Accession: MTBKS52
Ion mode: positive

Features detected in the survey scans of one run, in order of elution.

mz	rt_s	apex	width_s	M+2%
580.583	974	4.4e1	21	-
650.659	974	3.1e1	25	-
616.592	974	2.7e1	10	-
110.020	974	1.9e1	7	-
406.331	974	1.8e1	4	-
525.516	974	1.7e1	4	-
651.651	974	1.6e1	10	-
587.529	974	1.5e1	4	-
575.532	974	1.1e1	9	-
690.688	974	1.0e1	5	-
568.577	974	3.6e1	6	-
538.541	974	3.2e1	5	-
182.963	974	3.0e1	3	-
596.608	974	3.0e1	6	-
453.792	974	2.6e1	4	-
660.659	974	1.9e1	11	-
638.641	974	1.7e1	4	-
567.569	974	1.5e1	3	-
702.698	974	1.5e1	4	-
157.083	974	1.3e1	6	-
146.984	975	3.9e1	6	-
182.194	975	2.2e1	4	-
250.174	975	2.0e1	5	-
623.642	975	1.9e1	5	-
692.684	975	1.3e1	4	-
149.933	975	1.2e1	4	-
677.675	975	1.1e1	7	-
630.198	975	4.1e1	4	-
124.089	975	1.1e1	4	-
593.178	975	7.3e0	3	-
569.572	976	1.7e1	6	-
536.506	976	2.8e1	3	-
273.174	976	2.7e1	4	-
546.501	976	2.0e1	8	-
141.962	977	4.7e1	7	-
143.962	977	4.1e1	14	-
634.621	977	2.8e1	7	-
537.513	977	1.7e1	7	-
149.021	977	1.4e1	5	-
670.633	977	8.1e0	3	-
124.084	977	7.6e0	5	-
101.008	977	7.1e0	4	-
184.986	977	5.0e1	9	-
319.299	977	3.6e1	4	-
243.887	977	3.5e1	10	-
590.567	977	3.4e1	5	-
524.516	977	2.9e1	5	-
406.338	977	2.0e1	8	-
217.110	977	1.5e1	4	-
149.026	977	1.3e1	9	-
173.082	977	7.5e0	6	-
496.486	978	1.8e1	4	-
578.566	978	3.6e1	14	-
171.150	978	1.3e1	5	-
391.287	978	8.1e0	4	-
182.967	979	3.4e1	6	-
608.621	979	3.2e1	6	-
273.166	979	2.9e1	9	-
630.615	979	1.8e1	5	-
105.955	979	1.6e1	4	-
507.495	979	1.5e1	6	-
564.550	980	3.8e1	27	-
576.554	980	3.2e1	5	-
453.784	980	2.2e1	12	-
600.550	980	1.3e1	4	-
562.543	980	3.2e1	5	-
617.584	980	1.4e1	3	-
514.535	980	1.1e1	7	-
664.656	981	2.1e1	3	-
677.660	981	1.2e1	4	-
186.981	981	2.1e1	6	-
624.656	981	1.9e1	4	-
609.604	981	1.8e1	7	-
110.016	981	1.5e1	6	-
170.099	981	1.3e1	3	-
552.552	982	3.8e1	12	-
566.564	982	3.8e1	4	-
620.612	982	3.6e1	12	-
538.534	982	3.0e1	12	-
112.519	982	1.6e1	9	-
399.319	982	1.6e1	4	-
547.501	982	1.1e1	3	-
606.593	982	3.2e1	8	-
602.552	982	2.4e1	4	-
512.509	982	1.7e1	4	-
751.489	982	8.1e0	5	-
525.527	983	1.6e1	3	-
355.286	983	1.3e1	3	-
241.884	983	1.2e1	5	-
553.564	983	1.2e1	4	-
716.716	983	6.1e0	4	-
140.995	983	3.3e1	20	-
622.627	983	2.8e1	8	-
626.181	983	2.1e1	4	-
551.543	983	1.9e1	6	-
245.886	983	1.7e1	5	-
470.472	983	1.3e1	4	-
573.512	983	1.0e1	3	-
624.215	984	4.7e1	4	-
103.958	984	3.2e1	35	-
554.562	984	3.1e1	4	-
632.615	984	2.5e1	12	-
560.508	984	2.1e1	5	-
113.964	984	6.1e0	4	-
562.533	984	2.9e1	5	-
638.227	984	2.5e1	6	-
522.502	984	1.9e1	21	-
102.076	984	1.8e1	2	-
337.333	984	1.7e1	3	-
487.370	984	1.4e1	5	-
112.084	984	1.1e1	6	-
100.010	985	1.3e1	9	-
146.981	986	4.3e1	7	-
652.669	986	2.1e1	5	-
563.538	986	1.7e1	5	-
518.462	986	1.1e1	5	-
171.151	986	1.1e1	5	-
145.955	986	9.2e0	4	-
149.937	986	9.1e0	6	-
716.677	986	9.1e0	7	-
129.991	986	9.1e0	7	-
592.574	986	3.6e1	6	-
618.598	986	3.4e1	6	-
310.308	986	1.5e1	5	-
614.192	986	1.5e1	9	-
619.435	986	1.0e1	7	-
568.587	987	3.0e1	6	-
498.505	987	1.3e1	5	-
146.984	987	4.7e1	4	-
578.559	987	3.5e1	13	-
582.585	987	3.0e1	4	-
648.640	987	2.5e1	16	-
526.523	987	2.2e1	12	-
339.339	987	1.7e1	11	-
665.660	987	9.1e0	4	-
602.555	988	1.7e1	4	-
579.548	988	1.6e1	5	-
659.636	988	1.0e1	7	-
702.675	988	9.7e0	4	-
517.425	988	9.1e0	5	-
610.612	988	2.3e1	3	-
678.687	989	1.9e1	6	-
562.517	989	1.9e1	4	-
510.510	989	1.5e1	5	-
704.711	989	9.6e0	5	-
590.564	989	2.9e1	10	-
549.506	989	1.5e1	7	-
105.954	989	1.2e1	3	-
927.262	989	1.2e1	2	-
587.512	989	1.0e1	5	-
365.092	989	7.6e0	4	-
139.989	990	3.6e1	8	-
634.636	990	2.6e1	5	-
625.200	990	2.3e1	4	-
650.666	990	2.2e1	4	-
508.504	990	2.0e1	5	-
592.584	990	3.2e1	8	-
406.325	990	2.3e1	14	-
577.552	990	1.7e1	7	-
630.609	991	1.7e1	4	-
443.334	991	1.6e1	6	-
642.606	991	1.4e1	3	-
551.529	991	1.2e1	5	-
215.124	991	1.2e1	5	-
229.145	991	1.3e1	5	-
112.088	991	1.1e1	4	-
563.530	992	1.9e1	6	-
170.096	992	1.2e1	6	-
652.679	992	2.2e1	5	-
554.569	992	1.9e1	4	-
536.526	992	1.6e1	5	-
608.610	993	2.9e1	13	-
550.529	993	2.7e1	6	-
182.195	993	2.2e1	6	-
140.992	993	1.9e1	4	-
670.615	993	1.5e1	5	-
171.146	993	1.0e1	5	-
136.025	993	1.4e1	7	-
184.986	994	3.5e1	7	-
113.020	994	1.2e1	4	-
215.130	994	1.9e1	9	-
525.505	994	9.1e0	3	-
146.980	995	3.7e1	7	-
604.580	995	2.6e1	5	-
579.588	995	1.6e1	4	-
243.885	995	1.6e1	3	-
678.678	995	1.5e1	4	-
124.088	995	1.4e1	7	-
634.616	995	2.7e1	3	-
581.588	995	1.6e1	5	-
628.577	995	1.4e1	3	-
619.442	995	1.4e1	6	-
145.956	995	1.2e1	5	-
692.717	995	9.5e0	6	-
704.692	995	8.1e0	4	-
598.640	995	6.1e0	5	-
672.615	996	1.1e1	4	-
494.467	996	1.1e1	5	-
149.020	996	6.1e0	5	-
480.454	996	6.1e0	5	-
